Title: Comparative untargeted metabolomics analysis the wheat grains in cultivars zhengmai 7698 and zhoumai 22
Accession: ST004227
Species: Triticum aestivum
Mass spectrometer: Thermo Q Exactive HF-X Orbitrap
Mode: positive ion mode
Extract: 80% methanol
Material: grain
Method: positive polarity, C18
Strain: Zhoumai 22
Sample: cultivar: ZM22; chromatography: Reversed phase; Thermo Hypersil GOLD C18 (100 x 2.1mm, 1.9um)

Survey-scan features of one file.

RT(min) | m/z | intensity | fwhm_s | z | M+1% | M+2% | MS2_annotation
0.52 | 262.9164 | 1.3e8 | 1 | 1 | 5 | 2 |
0.52 | 294.9425 | 4.2e7 | 1 | - | - | - |
0.52 | 116.9861 | 3.3e8 | 2 | 1 | 2 | 1 |
0.52 | 149.0122 | 3.0e8 | 2 | 1 | 4 | 1 |
0.53 | 134.9966 | 7.3e7 | 2 | 1 | 2 | - |
0.60 | 163.9768 | 5.7e7 | 36 | - | - | - |
1.10 | 159.0503 | 6.5e7 | 2 | - | - | - |
1.14 | 145.0346 | 2.1e8 | 5 | 1 | 3 | 15 |
1.14 | 119.0191 | 2.0e8 | 6 | 1 | 3 | 20 |
1.14 | 218.9837 | 1.2e8 | 5 | 1 | 24 | 29 |
1.14 | 133.0346 | 9.5e7 | 5 | 1 | 3 | 17 |
1.14 | 159.0503 | 8.1e7 | 2 | 1 | 4 | 15 |
1.14 | 101.0088 | 7.4e7 | 4 | 1 | 2 | 17 |
1.14 | 232.9995 | 5.9e7 | 5 | 1 | 25 | 27 |
1.14 | 132.9983 | 5.6e7 | 5 | 1 | 2 | 26 |
1.14 | 147.0502 | 5.3e7 | 5 | 1 | 3 | 15 |
1.14 | 127.0242 | 4.6e7 | 5 | 1 | 4 | 15 |
1.14 | 105.0037 | 3.7e7 | 5 | - | - | - |
1.14 | 147.0139 | 3.2e7 | 5 | 1 | 3 | 18 |
1.14 | 120.0200 | 3.1e7 | 5 | 1 | 10 | 3 |
1.18 | 147.1128 | 7.5e7 | 3 | 1 | 7 | - |
1.18 | 130.0864 | 4.6e7 | 3 | 1 | 6 | - |
1.19 | 127.1231 | 9.3e7 | 4 | 1 | 8 | - |
1.21 | 320.8663 | 3.8e7 | 3 | 1 | 15 | 35 |
1.22 | 290.8470 | 4.3e8 | 3 | 1 | 4 | 30 |
1.22 | 542.7312 | 1.9e8 | 2 | 1 | 7 | 51 |
1.22 | 206.8860 | 1.3e8 | 3 | 1 | 2 | 24 |
1.22 | 458.7698 | 1.2e8 | 2 | 1 | 6 | 45 |
1.22 | 274.8733 | 4.5e7 | 3 | 1 | 4 | 21 |
1.22 | 526.7575 | 4.4e7 | 3 | 1 | 7 | 43 |
1.22 | 374.8086 | 4.1e7 | 3 | 1 | 5 | 36 |
1.22 | 626.6926 | 3.1e7 | 2 | 1 | 10 | 61 |
1.23 | 122.9246 | 2.2e8 | 3 | 1 | 1 | 18 |
1.24 | 251.0307 | 1.5e8 | 3 | 1 | 6 | 14 |
1.25 | 208.9726 | 2.7e8 | 3 | 1 | 5 | 15 |
1.25 | 213.0750 | 8.3e7 | 3 | 1 | 7 | 8 |
1.25 | 236.0798 | 3.0e7 | 2 | - | - | - |
1.26 | 175.1190 | 8.7e8 | 3 | 1 | 7 | - | Arginine, C6H14N4O2 [M+H]+
1.26 | 189.1598 | 2.2e8 | 3 | 1 | 10 | - | C9H21N2O2+
1.26 | 112.8960 | 7.0e7 | 3 | - | - | - |
1.26 | 378.9820 | 3.7e7 | 3 | 1 | 8 | 20 |
1.27 | 381.0789 | 5.5e8 | 5 | 1 | 14 | 6 |
1.27 | 171.0167 | 1.3e8 | 3 | 1 | 4 | 8 |
1.27 | 212.8520 | 7.4e7 | 3 | - | - | - |
1.27 | 198.1239 | 3.8e7 | 2 | 1 | 9 | - |
1.28 | 133.0608 | 3.0e8 | 4 | 1 | 5 | - |
1.28 | 174.8961 | 3.9e7 | 3 | - | - | - |
1.29 | 130.0499 | 9.6e7 | 2 | - | - | - |
1.29 | 222.0293 | 4.8e7 | 5 | 1 | 6 | 8 | C5H14NO4P [M+K]+
1.30 | 184.0734 | 2.6e8 | 4 | 1 | 5 | 1 |
1.30 | 147.0764 | 9.0e7 | 3 | 1 | 5 | - |
1.30 | 134.0449 | 5.0e7 | 4 | 1 | 5 | - |
1.30 | 309.0582 | 4.3e7 | 3 | 1 | 10 | 6 |
1.31 | 296.0658 | 3.7e8 | 3 | 1 | 9 | 7 | C8H20NO6P [M+K]+
1.32 | 258.1099 | 1.2e9 | 3 | 1 | 9 | 1 |
1.32 | 104.1073 | 8.5e8 | 3 | 1 | 8 | - | C5H14NO+
1.32 | 156.0419 | 6.2e7 | 2 | - | - | - |
1.32 | 221.0423 | 3.9e7 | 3 | 1 | 6 | 7 |
1.32 | 219.0267 | 3.5e7 | 6 | 1 | 9 | 8 |
1.32 | 189.1348 | 3.3e7 | 3 | 1 | 7 | - |
1.32 | 148.0604 | 2.8e8 | 3 | 1 | 6 | - |
1.32 | 221.1861 | 1.6e8 | 4 | 1 | 10 | - |
1.32 | 184.0640 | 1.2e8 | 4 | 1 | 6 | 5 |
1.32 | 222.0198 | 9.4e7 | 3 | 1 | 5 | 8 |
1.34 | 375.1890 | 3.5e7 | 2 | 1 | 20 | - |
1.34 | 156.0420 | 3.2e8 | 3 | 1 | 5 | 7 |
1.34 | 273.1211 | 1.2e8 | 3 | 1 | 11 | 8 |
1.34 | 140.0682 | 3.8e7 | 3 | - | - | - |
1.35 | 118.0862 | 2.0e10 | 3 | 1 | 5 | 1 |
1.35 | 119.0835 | 9.1e7 | 4 | 1 | 6 | - |
1.35 | 352.2442 | 4.3e7 | 2 | 1 | 16 | - |
1.35 | 257.1472 | 4.2e7 | 2 | 1 | 10 | - | C10H22N2NaO4+
1.35 | 455.1160 | 8.3e7 | 3 | 1 | 13 | 7 |
1.35 | 132.1020 | 5.6e7 | 4 | - | - | - |
1.36 | 235.1649 | 1.2e9 | 4 | 1 | 12 | 1 |
1.36 | 138.0548 | 7.2e7 | 1 | - | - | - |
1.36 | 652.2291 | 5.9e7 | 3 | 1 | 23 | - |
1.36 | 159.0513 | 3.5e7 | 3 | - | - | - |
1.38 | 130.0500 | 7.5e7 | 4 | - | - | - |
1.38 | 118.0726 | 3.9e7 | 2 | - | - | - |
1.38 | 118.1007 | 3.1e7 | 2 | - | - | - |
1.38 | 543.1318 | 7.0e8 | 4 | 1 | 20 | 9 |
1.38 | 381.0790 | 4.8e8 | 4 | 1 | 14 | 7 |
1.38 | 705.1846 | 1.2e8 | 4 | 1 | 29 | 16 |
1.38 | 637.2297 | 3.2e7 | 4 | 1 | 16 | - |
1.38 | 265.1118 | 3.0e7 | 6 | 1 | 14 | - | C12H17N4OS+
1.39 | 363.0687 | 1.2e8 | 3 | 1 | 13 | 7 |
1.39 | 525.1216 | 4.8e7 | 3 | 1 | 20 | 9 |
1.40 | 138.0549 | 3.6e8 | 5 | 1 | 8 | - |
1.40 | 189.1235 | 1.2e8 | 5 | 1 | 8 | - | C8H17N2O3+
1.40 | 191.1028 | 3.8e7 | 5 | 1 | 8 | - |
1.40 | 129.0660 | 3.6e7 | 4 | - | - | - |
1.40 | 665.1689 | 3.3e7 | 5 | 1 | 28 | 14 |
1.41 | 116.0709 | 1.6e8 | 5 | 1 | 6 | - |
1.41 | 325.1129 | 1.1e8 | 6 | 1 | 14 | 3 |
1.41 | 348.0703 | 1.0e8 | 5 | 1 | 13 | 2 |
1.41 | 144.1019 | 9.3e7 | 6 | 1 | 9 | - |
1.41 | 263.1715 | 9.0e7 | 4 | 1 | 10 | - |
1.41 | 145.0496 | 7.9e7 | 7 | 1 | 7 | - |
1.41 | 176.0919 | 6.5e7 | 5 | 1 | 8 | - |
1.41 | 465.2079 | 5.3e7 | 5 | 1 | 22 | 5 |
1.41 | 238.0923 | 4.4e7 | 5 | 1 | 11 | - | C8H16NO7+
1.41 | 332.1340 | 4.4e7 | 5 | 1 | 15 | - | C14H22NO8+
1.41 | 162.1125 | 4.0e7 | 9 | 1 | 8 | - |
1.41 | 205.1185 | 3.6e7 | 5 | 1 | 9 | - |
1.41 | 109.0287 | 3.5e7 | 7 | 1 | 8 | - |
1.42 | 146.0924 | 3.2e8 | 5 | 1 | 6 | 1 |
1.42 | 127.0391 | 1.9e8 | 9 | 1 | 7 | - |
1.42 | 136.0618 | 9.0e7 | 5 | 1 | 5 | - |
1.42 | 268.1041 | 8.2e7 | 5 | 1 | 12 | - |
1.43 | 308.0908 | 4.7e8 | 6 | 1 | 11 | 4 |
1.43 | 229.1547 | 4.5e8 | 7 | 1 | 12 | 1 |
1.44 | 130.0864 | 4.0e7 | 4 | 1 | 7 | - |
1.45 | 241.1546 | 1.9e8 | 6 | 1 | 14 | 1 | C12H21N2O3+
1.45 | 152.0567 | 6.9e7 | 6 | 1 | 6 | - |
1.45 | 113.0348 | 3.7e7 | 6 | 1 | 6 | - |
1.46 | 277.2123 | 3.9e7 | 5 | 1 | 15 | - |
1.47 | 460.2024 | 8.4e7 | 6 | 1 | 18 | 4 | C17H34NO13+
1.47 | 622.2552 | 8.0e7 | 6 | 1 | 26 | 7 |
1.48 | 160.1332 | 4.3e8 | 5 | 1 | 9 | - | C8H18NO2+
1.52 | 527.1581 | 3.1e8 | 14 | 1 | 20 | 5 |
1.52 | 689.2110 | 5.1e7 | 15 | 1 | 27 | 7 |
1.52 | 522.2030 | 4.6e7 | 14 | 1 | 19 | 43 |
1.52 | 360.1500 | 3.8e7 | 15 | 1 | 14 | 4 |
1.53 | 365.1052 | 2.3e8 | 14 | 1 | 13 | 3 |
1.53 | 524.1500 | 3.3e7 | 11 | 2 | 47 | - |
1.54 | 443.1234 | 3.7e7 | 11 | 2 | 37 | - |
1.55 | 182.0814 | 6.6e7 | 8 | 1 | 11 | - |
1.55 | 136.0758 | 3.4e7 | 8 | 1 | 9 | - |
1.58 | 150.0584 | 3.4e7 | 8 | 1 | 6 | - |
1.59 | 275.9928 | 5.1e7 | 20 | 1 | 5 | - |
1.59 | 396.0350 | 3.7e7 | 14 | 1 | 18 | - |
1.77 | 348.0704 | 3.4e7 | 8 | - | - | - |
1.81 | 136.0618 | 4.5e7 | 9 | - | - | - |
1.87 | 124.0395 | 7.2e7 | 15 | 1 | 7 | - |
1.87 | 689.2110 | 6.3e7 | 7 | 1 | 29 | 8 |
1.89 | 465.2080 | 3.0e7 | 5 | 1 | 22 | 4 |
1.90 | 146.0924 | 3.6e8 | 7 | 1 | 0 | - |
1.91 | 263.1715 | 3.4e7 | 8 | 1 | 11 | - |
1.93 | 160.1332 | 8.7e7 | 11 | - | - | - | C8H18NO2+
2.00 | 308.0908 | 3.6e8 | 9 | 1 | 11 | 5 |
2.13 | 150.0584 | 4.9e7 | 12 | 1 | 6 | 4 |
2.24 | 215.0164 | 6.7e7 | 9 | 1 | 7 | 2 |
2.26 | 160.1332 | 3.5e8 | 14 | 1 | 9 | - | C8H18NO2+
2.37 | 130.0500 | 4.1e7 | 14 | 1 | 6 | - |
2.43 | 332.1340 | 4.1e7 | 9 | 1 | 16 | 3 |
2.77 | 132.1021 | 4.9e7 | 5 | - | - | - |
2.88 | 182.0814 | 5.2e7 | 16 | 1 | 10 | - |
2.91 | 163.9767 | 9.5e7 | 42 | 1 | 3 | 1 |
2.91 | 149.9610 | 5.0e7 | 3 | 1 | 2 | - |
3.22 | 136.0618 | 3.1e7 | 5 | - | - | - |
3.28 | 118.0865 | 4.2e7 | 12 | - | - | - |
3.43 | 136.0618 | 4.9e7 | 12 | - | - | - |
3.44 | 132.1019 | 2.1e8 | 23 | 1 | 0 | - |
3.53 | 268.1039 | 1.4e8 | 20 | - | - | - |
3.53 | 136.0618 | 6.2e7 | 9 | - | - | - |
3.54 | 118.0865 | 3.9e7 | 12 | - | - | - |
4.61 | 152.0567 | 6.3e7 | 5 | 1 | 6 | - |
4.65 | 203.1505 | 3.0e7 | 6 | 1 | 9 | - |
4.70 | 174.1490 | 3.5e7 | 12 | 1 | 9 | - | C9H20NO2+
4.75 | 437.1629 | 3.4e7 | 9 | 1 | 19 | 4 |
4.76 | 649.1943 | 3.8e8 | 5 | 1 | 29 | 8 |
4.76 | 644.2394 | 1.4e8 | 4 | 1 | 29 | 7 | C25H42NO18+
4.76 | 333.0835 | 6.5e7 | 5 | 2 | 28 | - |
4.76 | 267.0863 | 5.3e7 | 5 | 1 | 13 | - |
4.76 | 207.0653 | 3.9e7 | 5 | 1 | 14 | - | C11H11O4+
4.79 | 487.1421 | 6.3e7 | 5 | 1 | 21 | 4 |
4.80 | 679.2053 | 5.7e7 | 5 | 1 | 30 | 8 |
4.84 | 219.1275 | 3.6e7 | 5 | 1 | 9 | 4 |
4.85 | 374.1079 | 1.2e8 | 5 | 1 | 18 | 3 |
4.85 | 130.1591 | 4.0e7 | 8 | 1 | 9 | - |
4.88 | 301.1258 | 5.7e7 | 5 | 1 | 14 | 2 |
4.89 | 127.0503 | 6.4e7 | 5 | 1 | 6 | - |
4.89 | 265.0795 | 5.9e7 | 5 | 1 | 11 | - |
4.89 | 319.1000 | 3.5e7 | 5 | 1 | 11 | 2 | C11H20NaO9+
4.96 | 355.0999 | 4.3e7 | 5 | 1 | 16 | 3 |
4.99 | 120.0809 | 8.0e8 | 6 | 1 | 0 | - |
4.99 | 166.0862 | 7.4e8 | 6 | 1 | 11 | - |
4.99 | 121.0843 | 7.8e7 | 5 | 1 | 3 | - |
5.01 | 345.1305 | 6.6e7 | 5 | 1 | 16 | - |
5.01 | 474.1732 | 4.4e7 | 5 | 1 | 23 | - |
5.03 | 404.1527 | 4.8e7 | 6 | 1 | 17 | 3 | C15H27NNaO10+
5.06 | 242.0999 | 2.3e8 | 5 | 1 | 11 | 1 |
5.06 | 220.1181 | 1.8e8 | 5 | 1 | 10 | 1 |
5.06 | 525.3074 | 9.7e7 | 5 | 1 | 33 | 6 |
5.09 | 146.0601 | 4.0e7 | 3 | - | - | - |
5.11 | 293.1609 | 4.2e7 | 6 | 1 | 15 | 5 | C14H21N4O3+
5.12 | 539.3226 | 2.9e8 | 5 | 1 | 34 | 6 | C30H43N4O5+
5.12 | 273.1347 | 4.9e7 | 5 | 1 | 15 | - |
5.12 | 291.1453 | 3.2e7 | 5 | 1 | 15 | - | C14H19N4O3+
5.14 | 531.1687 | 5.4e7 | 5 | 1 | 23 | 5 |
5.15 | 323.1714 | 6.8e7 | 5 | 1 | 16 | - |
5.15 | 303.1452 | 4.9e7 | 5 | 1 | 15 | - |
5.16 | 528.1328 | 7.9e7 | 5 | 1 | 23 | 5 |
5.16 | 164.0343 | 4.6e7 | 5 | 1 | 9 | - |
5.16 | 321.1558 | 3.7e7 | 5 | 1 | 15 | - | C15H21N4O4+
5.17 | 298.0970 | 4.4e7 | 5 | 1 | 12 | 5 | 5'-methylthioadenosine, C11H15N5O3S [M+H]+
5.17 | 229.1548 | 4.0e7 | 8 | 1 | 12 | - |
5.20 | 170.0600 | 8.6e7 | 2 | - | - | - |
5.20 | 132.0808 | 7.8e7 | 2 | - | - | - |
5.20 | 117.0574 | 5.1e7 | 2 | 1 | 6 | - |
5.22 | 337.1868 | 9.4e7 | 5 | 1 | 16 | 3 |
5.22 | 307.1763 | 9.3e7 | 5 | 1 | 16 | 3 |
5.23 | 188.0705 | 4.9e9 | 5 | 1 | 13 | 1 |
5.23 | 205.0972 | 2.3e9 | 4 | 1 | 13 | 1 |
5.23 | 146.0599 | 5.9e8 | 5 | 1 | 10 | - |
5.23 | 144.0807 | 5.0e8 | 5 | 1 | 12 | 1 |
5.23 | 118.0653 | 4.8e8 | 5 | 1 | 0 | - |
5.23 | 159.0917 | 2.5e8 | 5 | 1 | 11 | - | C10H11N2+
5.23 | 170.0600 | 1.9e8 | 4 | 1 | 11 | - |
5.23 | 132.0808 | 1.7e8 | 4 | 1 | 11 | - |
5.23 | 117.0575 | 1.1e8 | 4 | - | - | - |
5.23 | 143.0730 | 1.1e8 | 5 | 1 | 6 | - |
5.23 | 227.0791 | 1.0e8 | 5 | 1 | 12 | - |
5.23 | 115.0544 | 9.1e7 | 5 | 1 | 9 | - |
5.23 | 142.0651 | 6.8e7 | 5 | 1 | 10 | 5 |
5.23 | 119.0687 | 4.7e7 | 5 | - | - | - |
5.23 | 409.1868 | 3.8e7 | 3 | 1 | 25 | - | C22H25N4O4+
5.24 | 130.0652 | 6.9e7 | 5 | 1 | 9 | - |
5.24 | 160.0757 | 5.2e7 | 5 | 1 | 12 | - |
5.25 | 515.1738 | 4.6e7 | 6 | 1 | 23 | 5 | C21H32NaO13+
5.25 | 697.2810 | 3.0e7 | 4 | 1 | 36 | 11 |
5.28 | 347.1312 | 9.1e7 | 5 | 1 | 15 | 3 | C13H24NaO9+
5.28 | 513.1580 | 4.8e7 | 5 | 1 | 25 | - |
5.29 | 335.1714 | 3.9e7 | 4 | 1 | 19 | - |
5.29 | 130.1591 | 3.5e7 | 4 | 1 | 10 | - |
5.30 | 305.1608 | 1.1e8 | 4 | 1 | 16 | 2 | C15H21N4O3+
5.31 | 547.1448 | 3.4e7 | 6 | 1 | 26 | 27 |
5.32 | 565.1552 | 3.3e8 | 5 | 1 | 29 | 7 | C26H29O14+
5.32 | 587.1373 | 1.5e8 | 5 | 1 | 29 | 7 | C26H28NaO14+
5.36 | 468.2496 | 3.7e7 | 5 | 1 | 28 | - | C26H34N3O5+
5.36 | 635.1949 | 3.5e7 | 5 | 1 | 34 | 7 | C28H36NaO15+
5.36 | 455.1161 | 1.4e8 | 5 | 1 | 19 | 4 |
5.36 | 185.0811 | 7.4e7 | 5 | 1 | 9 | - |
5.36 | 433.1343 | 3.4e7 | 5 | 1 | 22 | - | C18H25O12+
5.39 | 249.1123 | 7.9e7 | 5 | 1 | 16 | - |
5.39 | 605.2206 | 6.4e7 | 5 | 1 | 31 | 8 |
5.39 | 559.1791 | 3.2e7 | 6 | 1 | 29 | - |
5.41 | 347.1315 | 1.4e8 | 5 | 1 | 16 | 3 | C13H24NaO9+
5.41 | 589.1897 | 4.4e7 | 5 | 1 | 31 | 11 | C27H34NaO13+
5.41 | 381.1523 | 3.5e7 | 5 | 1 | 19 | - |
5.42 | 409.1834 | 1.9e8 | 6 | 1 | 21 | - |
5.44 | 317.1209 | 1.6e8 | 6 | 1 | 13 | 2 |
5.45 | 390.1161 | 5.6e7 | 5 | 1 | 18 | - | C17H21NNaO8+
5.45 | 439.1578 | 4.4e7 | 6 | 1 | 21 | - |
5.46 | 495.1844 | 3.5e7 | 6 | 1 | 25 | - |
5.46 | 463.1237 | 3.2e7 | 5 | 1 | 25 | - |
5.47 | 138.0550 | 4.8e7 | 5 | 1 | 8 | - |
5.47 | 689.2056 | 3.9e7 | 5 | 1 | 35 | 10 | C31H38NaO16+
5.47 | 427.2804 | 3.1e7 | 17 | 1 | 26 | - | C22H39N2O6+
5.48 | 395.0952 | 6.6e7 | 5 | 1 | 18 | - |
5.48 | 411.2856 | 3.9e7 | 10 | 1 | 24 | - | C22H39N2O5+
5.49 | 375.1264 | 1.4e8 | 5 | 1 | 15 | 3 |
5.50 | 409.1108 | 8.1e7 | 5 | 1 | 19 | - |
5.50 | 467.1528 | 5.3e7 | 5 | 1 | 22 | - |
5.51 | 617.1846 | 3.3e7 | 5 | 1 | 31 | - |
5.53 | 153.0547 | 6.5e7 | 4 | 1 | 9 | - |
5.56 | 177.0549 | 4.7e7 | 6 | 1 | 11 | - |
5.58 | 369.1182 | 3.9e7 | 16 | 1 | 20 | - | C17H21O9+
5.58 | 473.1998 | 3.1e7 | 5 | 1 | 23 | - |
5.60 | 207.0654 | 1.3e8 | 13 | 1 | 12 | - | C11H11O4+
5.60 | 415.2672 | 8.9e7 | 8 | 1 | 23 | 4 |
5.61 | 247.1307 | 4.9e7 | 8 | 1 | 14 | - |
5.62 | 307.1154 | 3.4e7 | 5 | 1 | 16 | - |
5.64 | 423.1626 | 4.0e7 | 5 | 1 | 22 | - |
5.65 | 208.1310 | 3.7e7 | 4 | 1 | 10 | - |
5.66 | 431.2511 | 5.7e7 | 6 | 1 | 27 | - |
5.66 | 409.2698 | 3.6e7 | 8 | 1 | 24 | - |
5.67 | 331.1364 | 8.0e7 | 5 | 1 | 14 | - |
5.67 | 393.2748 | 3.9e7 | 19 | 1 | 24 | - |
5.67 | 413.2514 | 3.9e7 | 29 | 1 | 21 | - |
5.68 | 559.3092 | 4.2e7 | 11 | 1 | 30 | - |
5.68 | 415.2565 | 3.2e7 | 6 | 1 | 25 | - |
5.69 | 183.0629 | 8.0e7 | 4 | 1 | 8 | - |
5.69 | 219.0993 | 4.8e7 | 5 | 1 | 13 | - |
5.72 | 249.1463 | 3.3e7 | 6 | 1 | 14 | - |
5.82 | 211.0942 | 1.1e8 | 4 | 1 | 10 | - |
5.82 | 885.2425 | 4.8e7 | 5 | 1 | 40 | 12 |
5.84 | 419.2882 | 4.5e7 | 7 | 1 | 24 | - |
5.84 | 397.3061 | 3.7e7 | 8 | 1 | 24 | - |
5.85 | 227.1255 | 3.6e7 | 4 | 1 | 11 | - |
5.86 | 197.0786 | 7.0e7 | 4 | 1 | 9 | - |
5.86 | 173.0857 | 6.9e7 | 5 | 1 | 6 | 5 |
5.87 | 167.1043 | 4.4e7 | 4 | 1 | 8 | - |
5.90 | 397.2561 | 7.9e7 | 22 | 1 | 22 | - |
5.91 | 185.1149 | 1.1e8 | 4 | 1 | 9 | - |
5.91 | 631.3298 | 8.6e7 | 8 | 1 | 33 | 7 |
5.91 | 217.0472 | 8.2e7 | 4 | 1 | 12 | - |
5.91 | 163.0390 | 4.6e7 | 4 | 1 | 10 | - |
5.91 | 433.2677 | 4.3e7 | 15 | 1 | 24 | - |
5.92 | 399.2717 | 1.4e8 | 11 | 1 | 22 | 3 |
5.92 | 417.2716 | 5.4e7 | 5 | 1 | 24 | - | C22H38N2NaO4+
5.92 | 359.2691 | 3.3e7 | 5 | 1 | 22 | - | C22H35N2O2+
5.93 | 629.3141 | 3.3e7 | 10 | 1 | 34 | - |
5.95 | 545.3296 | 1.1e8 | 6 | 1 | 28 | 5 |
5.95 | 775.3716 | 4.0e7 | 9 | 1 | 37 | 14 |
5.96 | 543.3139 | 8.7e7 | 9 | 1 | 28 | - | C26H48NaO10+
5.97 | 773.3564 | 4.1e7 | 9 | 1 | 38 | - |
6.03 | 615.3349 | 9.0e7 | 5 | 1 | 31 | 7 |
6.03 | 236.1622 | 3.3e7 | 5 | 1 | 14 | - |
6.04 | 613.3193 | 5.0e7 | 5 | 1 | 33 | - |
6.08 | 529.3348 | 8.9e7 | 5 | 1 | 29 | 6 |
6.09 | 527.3190 | 8.1e7 | 5 | 1 | 30 | - |
6.10 | 149.0122 | 6.3e7 | 35 | - | - | - |
6.13 | 395.2404 | 4.6e7 | 21 | 1 | 22 | - |
6.16 | 203.1044 | 4.6e7 | 4 | 1 | 12 | - |
6.18 | 188.2009 | 2.2e8 | 4 | 1 | 13 | - | C11H26NO+
6.19 | 427.2666 | 4.9e7 | 9 | 1 | 24 | 4 |
6.19 | 401.2875 | 3.5e7 | 8 | 1 | 24 | - |
6.20 | 227.1253 | 1.2e8 | 4 | 1 | 11 | - |
6.20 | 351.2140 | 7.3e7 | 12 | 1 | 20 | - |
6.20 | 241.1410 | 3.2e7 | 4 | 1 | 12 | - |
6.22 | 149.0121 | 7.5e7 | 8 | - | - | - |
6.25 | 383.2765 | 2.5e8 | 6 | 1 | 22 | 3 |
6.27 | 381.2607 | 2.6e8 | 7 | 1 | 22 | - |
6.28 | 355.2454 | 5.0e7 | 5 | 1 | 21 | - |
6.30 | 245.0784 | 8.2e7 | 4 | 1 | 13 | - |
6.30 | 149.0121 | 7.9e7 | 6 | - | - | - |
6.30 | 144.1383 | 4.6e7 | 4 | 1 | 9 | - |
6.30 | 266.1727 | 4.6e7 | 4 | 1 | 14 | - |
6.31 | 377.2796 | 4.4e7 | 5 | 1 | 24 | - |
6.31 | 525.3032 | 3.0e7 | 11 | 1 | 30 | - | C26H46NaO9+
6.32 | 221.1149 | 4.2e7 | 4 | 1 | 12 | - |
6.32 | 439.3141 | 3.2e7 | 4 | 1 | 26 | - |
6.33 | 245.1148 | 5.1e7 | 3 | 1 | 14 | - |
6.33 | 282.2039 | 4.2e7 | 3 | 1 | 15 | - |
6.33 | 417.2725 | 3.9e7 | 3 | 1 | 21 | - |
6.34 | 353.2295 | 1.4e8 | 7 | 1 | 19 | - |
6.34 | 401.2771 | 5.6e7 | 3 | 1 | 25 | - |
6.34 | 395.2902 | 3.7e7 | 5 | 1 | 24 | - | C22H39N2O4+
6.35 | 116.9861 | 4.9e7 | 39 | - | - | - |
6.35 | 135.0803 | 3.6e7 | 2 | - | - | - |
6.36 | 379.2951 | 2.1e8 | 5 | 1 | 26 | 3 | C22H39N2O3+
6.37 | 398.2407 | 1.2e9 | 5 | 1 | 23 | 3 |
6.37 | 376.2590 | 4.2e8 | 4 | 1 | 23 | 3 | C21H34N3O3+
6.37 | 361.2846 | 7.0e7 | 5 | 1 | 25 | - |
6.37 | 393.2858 | 3.3e7 | 5 | 1 | 27 | - |
6.38 | 773.4927 | 5.6e7 | 4 | 1 | 57 | 16 |
6.38 | 784.4133 | 3.8e7 | 3 | 1 | 49 | 15 |
6.38 | 121.0649 | 3.0e7 | 5 | - | - | - |
6.39 | 409.1614 | 3.4e9 | 6 | 1 | 26 | 4 |
6.39 | 387.1796 | 5.9e8 | 5 | 1 | 25 | 4 |
6.39 | 795.3341 | 1.8e8 | 4 | 1 | 50 | 16 |
6.39 | 135.0803 | 1.6e8 | 4 | 1 | 10 | - |
6.39 | 404.2064 | 7.8e7 | 6 | 1 | 26 | 3 | C22H30NO6+
6.39 | 471.1323 | 5.6e7 | 5 | 1 | 29 | 6 |
6.40 | 105.0701 | 3.6e7 | 2 | 1 | 14 | - |
6.41 | 379.2453 | 3.6e7 | 19 | 1 | 22 | - |
6.42 | 425.1355 | 1.8e8 | 8 | 1 | 25 | 7 |
6.42 | 367.2816 | 3.4e7 | 6 | 1 | 23 | - |
6.43 | 365.2660 | 3.9e7 | 6 | 1 | 20 | - |
6.46 | 158.1539 | 3.3e7 | 4 | 1 | 10 | - | C9H20NO+
6.47 | 149.0120 | 8.9e7 | 3 | - | - | - |
6.48 | 264.1933 | 6.8e7 | 4 | 1 | 17 | - |
6.48 | 531.2575 | 3.7e7 | 5 | 1 | 31 | 6 |
6.50 | 263.0561 | 4.4e7 | 13 | - | - | - |
6.51 | 395.2901 | 3.6e7 | 5 | 1 | 22 | - |
6.54 | 379.2950 | 2.7e8 | 4 | 1 | 24 | 2 | C22H39N2O3+
6.54 | 401.2770 | 1.7e8 | 4 | 1 | 22 | 3 |
6.54 | 361.2846 | 7.6e7 | 4 | 1 | 23 | - |
6.54 | 335.1826 | 3.9e7 | 5 | 1 | 20 | - |
6.55 | 397.3043 | 3.0e7 | 5 | 1 | 23 | - |
6.59 | 403.2929 | 8.1e7 | 4 | 1 | 24 | 3 |
6.59 | 381.3109 | 7.2e7 | 4 | 1 | 23 | 3 | C22H41N2O3+
6.59 | 333.1670 | 6.4e7 | 4 | 1 | 17 | 2 |
6.61 | 183.0805 | 3.1e7 | 4 | 1 | 14 | - |
6.62 | 274.2737 | 9.9e8 | 5 | 1 | 18 | 2 |
6.62 | 318.2999 | 3.2e8 | 4 | 1 | 20 | 2 |
6.62 | 259.0940 | 1.6e8 | 4 | 1 | 14 | 1 |
6.62 | 362.3261 | 8.1e7 | 4 | 1 | 22 | 3 |
6.62 | 296.2559 | 8.1e7 | 4 | 1 | 18 | - |
6.62 | 340.2820 | 5.2e7 | 4 | 1 | 19 | - |
6.62 | 163.0389 | 4.1e7 | 4 | 1 | 10 | - |
6.63 | 333.2033 | 1.2e8 | 6 | 1 | 20 | 2 |
6.65 | 450.2900 | 4.9e7 | 5 | 1 | 35 | 6 | C31H36N3+
6.66 | 335.2191 | 5.3e7 | 5 | 1 | 20 | - |
6.67 | 149.0120 | 1.0e8 | 12 | - | - | - |
6.68 | 331.1877 | 7.7e7 | 4 | 1 | 19 | - |
6.71 | 149.0960 | 1.2e8 | 2 | 1 | 11 | - |
6.71 | 230.2478 | 5.1e7 | 4 | 1 | 16 | - |
6.72 | 437.1926 | 3.1e9 | 6 | 1 | 28 | 5 |
6.72 | 415.2108 | 6.1e8 | 5 | 1 | 27 | 5 |
6.72 | 851.3966 | 1.8e8 | 4 | 1 | 56 | 17 |
6.72 | 119.0856 | 1.2e8 | 5 | 1 | 10 | - |
6.72 | 432.2378 | 7.5e7 | 6 | 1 | 26 | 5 |
6.72 | 499.1633 | 5.5e7 | 5 | 1 | 27 | 4 |
6.72 | 409.1255 | 4.8e7 | 4 | 1 | 22 | 4 | (9-acetyloxy-8,8-dimethyl-2-oxo-9,10-dihydropyrano[2,3-f]chromen-10-yl) (Z)-2-methylbut-2-enoate, C21H22O7 [M+Na]+
6.73 | 288.2893 | 3.7e8 | 4 | 1 | 19 | 2 |
6.73 | 453.1668 | 2.2e8 | 7 | 1 | 27 | 7 |
6.73 | 464.3055 | 3.4e7 | 4 | 1 | 29 | 5 |
6.76 | 409.2557 | 8.5e7 | 6 | 1 | 23 | 4 |
6.76 | 426.3726 | 4.5e7 | 5 | 1 | 33 | - | C29H48NO+
6.77 | 287.1616 | 3.1e7 | 5 | 1 | 16 | - |
6.82 | 381.3108 | 8.3e7 | 5 | 1 | 25 | 4 |
6.83 | 403.2929 | 5.7e7 | 5 | 1 | 25 | - |
6.84 | 244.2634 | 5.5e7 | 4 | 1 | 18 | - | C15H34NO+
6.84 | 304.2844 | 3.2e7 | 4 | 1 | 19 | - |
6.85 | 149.0120 | 1.1e8 | 12 | - | - | - |
6.85 | 116.9860 | 7.2e7 | 33 | - | - | - |
6.85 | 195.1017 | 5.0e7 | 4 | 1 | 12 | - |
